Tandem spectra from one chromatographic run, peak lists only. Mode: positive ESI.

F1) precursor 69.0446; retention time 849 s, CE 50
mz = [40.370,45.326,47.208,47.922,69.045]
intensity = [91,113,91,90,999]

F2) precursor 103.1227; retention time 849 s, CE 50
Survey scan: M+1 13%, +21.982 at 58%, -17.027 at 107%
mz = [58.065,68.159,86.096]
intensity = [764,379,999]

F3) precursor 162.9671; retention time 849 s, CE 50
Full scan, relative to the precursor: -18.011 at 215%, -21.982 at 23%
mz = [40.709,44.483,49.859,51.930,78.494,111.123]
intensity = [858,999,955,941,942,858]

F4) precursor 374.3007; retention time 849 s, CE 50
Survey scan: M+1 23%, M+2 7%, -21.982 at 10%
mz = [55.735,59.796,65.550,78.352,80.227,92.300,102.059,135.290,204.401,252.165,282.684,371.309]
intensity = [907,846,868,909,937,926,966,999,899,978,881,912]

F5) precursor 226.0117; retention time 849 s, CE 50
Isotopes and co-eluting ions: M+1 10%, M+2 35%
mz = [63.598,70.144,90.761,214.286]
intensity = [908,999,928,982]

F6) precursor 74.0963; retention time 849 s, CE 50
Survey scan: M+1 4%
mz = [46.065,74.096]
intensity = [110,999]

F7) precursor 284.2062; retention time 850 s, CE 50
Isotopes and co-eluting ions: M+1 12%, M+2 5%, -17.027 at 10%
mz = [86.889,99.899,169.732]
intensity = [979,999,858]

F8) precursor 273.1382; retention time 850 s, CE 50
mz = [74.954,101.112,180.081,273.138]
intensity = [910,999,955,871]

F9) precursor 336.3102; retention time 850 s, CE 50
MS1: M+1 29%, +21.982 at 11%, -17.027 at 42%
mz = [52.323,72.818,81.967,92.642,180.088]
intensity = [999,964,922,882,960]

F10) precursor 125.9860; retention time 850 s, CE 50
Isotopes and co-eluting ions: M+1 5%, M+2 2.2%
mz = [69.425,84.960,85.869,94.135,116.104]
intensity = [548,999,679,662,553]

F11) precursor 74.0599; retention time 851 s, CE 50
mz = [46.065,74.060]
intensity = [999,56]

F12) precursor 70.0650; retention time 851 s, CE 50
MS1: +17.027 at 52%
mz = [43.044,70.065]
intensity = [293,999]

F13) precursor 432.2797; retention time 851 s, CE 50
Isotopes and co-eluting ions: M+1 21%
mz = [104.121,221.952,325.829,357.734]
intensity = [871,999,938,984]

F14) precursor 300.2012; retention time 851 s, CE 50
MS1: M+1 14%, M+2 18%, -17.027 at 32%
mz = [51.941,62.939,89.060,151.121]
intensity = [977,796,780,999]

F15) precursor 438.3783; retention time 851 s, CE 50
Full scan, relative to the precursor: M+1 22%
mz = [104.936,129.950,129.985,307.156]
intensity = [979,804,999,969]

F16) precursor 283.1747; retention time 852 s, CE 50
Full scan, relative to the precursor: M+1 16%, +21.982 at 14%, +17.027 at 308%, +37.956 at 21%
mz = [58.787,62.748,63.413,93.036,235.478]
intensity = [994,910,868,810,999]

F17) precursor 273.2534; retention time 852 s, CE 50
mz = [54.692,59.058,72.809,154.126,180.082]
intensity = [761,784,685,853,999]

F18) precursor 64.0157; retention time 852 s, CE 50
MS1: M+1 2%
mz = [49.473,49.880,51.487]
intensity = [999,944,908]

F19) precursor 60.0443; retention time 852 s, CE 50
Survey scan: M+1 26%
mz = [42.034,43.018,60.044]
intensity = [17,357,999]

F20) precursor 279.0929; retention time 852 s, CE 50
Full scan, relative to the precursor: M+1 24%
mz = [139.852,254.059,269.704,279.095]
intensity = [639,592,632,999]

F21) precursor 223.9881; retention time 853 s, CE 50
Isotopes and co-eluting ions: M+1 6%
mz = [50.131,125.930]
intensity = [926,999]

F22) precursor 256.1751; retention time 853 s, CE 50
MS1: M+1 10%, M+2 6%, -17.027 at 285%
mz = [67.719]
intensity = [999]

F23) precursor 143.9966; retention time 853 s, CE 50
mz = [45.868,47.423,53.035,71.525,72.081,75.136,103.238]
intensity = [784,757,836,803,999,786,781]

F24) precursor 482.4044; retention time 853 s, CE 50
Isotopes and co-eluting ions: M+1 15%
mz = [56.164,101.460,157.547,262.228,451.033,457.493]
intensity = [840,869,999,813,967,929]

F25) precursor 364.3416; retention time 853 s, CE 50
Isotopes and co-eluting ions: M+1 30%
mz = [53.536,54.573,60.641,77.550,85.444,90.845,128.571,159.346,162.190,291.697,355.008]
intensity = [909,997,960,851,931,837,852,945,981,849,999]

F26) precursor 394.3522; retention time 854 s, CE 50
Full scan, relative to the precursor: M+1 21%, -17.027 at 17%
mz = [71.936,77.922,184.149,222.028]
intensity = [952,952,881,999]

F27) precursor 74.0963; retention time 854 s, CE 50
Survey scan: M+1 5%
mz = [46.065,74.096]
intensity = [100,999]

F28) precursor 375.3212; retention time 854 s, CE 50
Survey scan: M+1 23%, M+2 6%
mz = [50.028,99.936,108.710,124.571,141.536,206.207]
intensity = [894,940,839,999,903,959]

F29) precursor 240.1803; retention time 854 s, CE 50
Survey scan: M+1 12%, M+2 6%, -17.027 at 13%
mz = [87.682,91.751,104.164,112.281,173.137,180.483,235.164]
intensity = [999,922,810,827,960,975,999]

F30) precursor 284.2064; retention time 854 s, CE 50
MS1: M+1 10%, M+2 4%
mz = [60.983,81.109,90.890,176.938]
intensity = [909,954,908,999]

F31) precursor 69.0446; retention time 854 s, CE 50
mz = [43.396,43.490,46.724,48.161,64.104,69.045]
intensity = [85,98,91,102,95,999]

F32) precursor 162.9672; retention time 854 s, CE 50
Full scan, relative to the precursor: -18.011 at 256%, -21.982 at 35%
mz = [73.090,76.730,113.209,147.065]
intensity = [940,999,926,883]

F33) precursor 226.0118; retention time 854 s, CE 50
mz = [141.885,171.888]
intensity = [999,739]

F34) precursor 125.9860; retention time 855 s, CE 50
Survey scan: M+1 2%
mz = [44.195,44.281,50.328,84.960,108.045]
intensity = [852,946,861,999,973]

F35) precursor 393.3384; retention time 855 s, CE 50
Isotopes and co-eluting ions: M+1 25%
mz = [67.282,95.658,103.773,151.829,161.295,166.449,208.870,216.291,322.254]
intensity = [329,362,318,324,335,286,357,322,999]

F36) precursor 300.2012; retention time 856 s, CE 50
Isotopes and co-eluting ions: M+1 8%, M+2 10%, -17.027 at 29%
mz = [70.347,71.715,78.871,80.824,91.692,101.381,118.181,172.681,181.222,222.915,274.579]
intensity = [758,765,699,740,907,999,864,902,711,823,793]

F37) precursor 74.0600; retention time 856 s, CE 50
mz = [46.065,74.060]
intensity = [999,85]

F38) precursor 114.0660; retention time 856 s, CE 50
mz = [44.050,72.081,86.060,114.067]
intensity = [999,409,227,957]

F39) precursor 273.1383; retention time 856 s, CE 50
mz = [111.964,117.947,132.892,167.073,180.080,264.287]
intensity = [643,579,526,881,999,532]

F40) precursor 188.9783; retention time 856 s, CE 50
mz = [87.413,95.460,142.763,181.327]
intensity = [851,849,999,918]

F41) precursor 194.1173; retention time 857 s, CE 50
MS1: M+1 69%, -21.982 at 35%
mz = [58.065,107.049,135.044,194.117]
intensity = [315,225,999,645]

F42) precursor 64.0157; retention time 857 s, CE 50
mz = [53.141,57.046]
intensity = [812,999]

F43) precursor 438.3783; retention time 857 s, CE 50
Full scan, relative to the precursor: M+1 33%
mz = [113.513,178.091,181.235,208.891,212.563,224.597,228.418,308.610,363.588]
intensity = [999,819,940,948,827,790,922,816,841]

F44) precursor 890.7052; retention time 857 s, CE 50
mz = [110.071,129.102,625.441,655.031,681.610]
intensity = [999,683,575,647,634]

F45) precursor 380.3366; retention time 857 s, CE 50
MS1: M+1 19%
mz = [50.591,67.535,70.975,78.024,78.562,96.817,129.954,144.255,202.283]
intensity = [992,974,779,886,932,819,999,972,898]

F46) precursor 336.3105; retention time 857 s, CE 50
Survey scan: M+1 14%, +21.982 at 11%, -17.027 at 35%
mz = [58.412,59.883,74.337,101.345,102.396,269.501]
intensity = [756,999,906,891,793,794]

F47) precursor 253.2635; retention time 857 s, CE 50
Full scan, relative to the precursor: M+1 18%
mz = [115.914,126.003,141.931,253.262]
intensity = [539,640,520,999]

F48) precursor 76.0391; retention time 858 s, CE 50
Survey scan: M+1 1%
mz = [48.372,70.980,76.039]
intensity = [357,425,999]

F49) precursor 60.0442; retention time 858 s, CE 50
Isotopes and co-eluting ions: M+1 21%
mz = [42.034,43.018,60.044]
intensity = [18,337,999]

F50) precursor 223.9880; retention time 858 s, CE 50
mz = [80.406,98.280,103.753,132.949]
intensity = [850,952,999,861]

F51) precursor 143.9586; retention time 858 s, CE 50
mz = [68.955,72.081,76.003,102.036]
intensity = [430,999,434,502]

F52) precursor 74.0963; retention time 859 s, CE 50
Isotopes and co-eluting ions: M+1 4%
mz = [46.065,74.096]
intensity = [109,999]

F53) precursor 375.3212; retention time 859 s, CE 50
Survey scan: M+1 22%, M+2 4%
mz = [52.564,67.007,82.026,119.698,265.411,285.679]
intensity = [711,792,955,780,942,999]

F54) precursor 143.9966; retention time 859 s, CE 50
mz = [72.081,105.748,111.890]
intensity = [999,377,277]

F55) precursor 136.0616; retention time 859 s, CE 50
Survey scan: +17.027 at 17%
mz = [48.557,136.062]
intensity = [169,999]

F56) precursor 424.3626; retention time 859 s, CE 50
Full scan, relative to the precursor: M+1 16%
mz = [195.252,204.826]
intensity = [863,999]

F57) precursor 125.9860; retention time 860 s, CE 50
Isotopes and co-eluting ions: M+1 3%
mz = [40.096,42.149,64.383,76.789,84.960]
intensity = [450,568,421,520,999]

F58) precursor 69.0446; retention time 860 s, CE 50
mz = [42.145,45.055,69.045]
intensity = [89,104,999]

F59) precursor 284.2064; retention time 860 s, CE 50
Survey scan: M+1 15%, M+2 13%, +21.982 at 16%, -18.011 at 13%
mz = [61.511,66.905,76.614,207.694]
intensity = [979,999,896,921]

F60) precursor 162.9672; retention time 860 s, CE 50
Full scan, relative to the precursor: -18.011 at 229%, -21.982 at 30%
mz = [43.442,43.460,94.737,139.304]
intensity = [859,999,890,915]

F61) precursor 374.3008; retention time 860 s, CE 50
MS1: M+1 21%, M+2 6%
mz = [55.737,56.784,58.479,179.063,224.481,306.880]
intensity = [878,999,965,876,986,944]

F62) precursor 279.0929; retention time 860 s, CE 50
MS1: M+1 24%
mz = [54.161,58.595,75.273,87.672,112.621,191.088,268.553]
intensity = [822,854,906,874,892,904,999]

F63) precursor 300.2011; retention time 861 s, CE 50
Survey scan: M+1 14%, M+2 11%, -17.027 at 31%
mz = [84.089,89.082,103.990,110.841]
intensity = [843,823,999,945]

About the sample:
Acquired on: Thermo Orbitrap Exploris 240
Run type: blank
Dataset: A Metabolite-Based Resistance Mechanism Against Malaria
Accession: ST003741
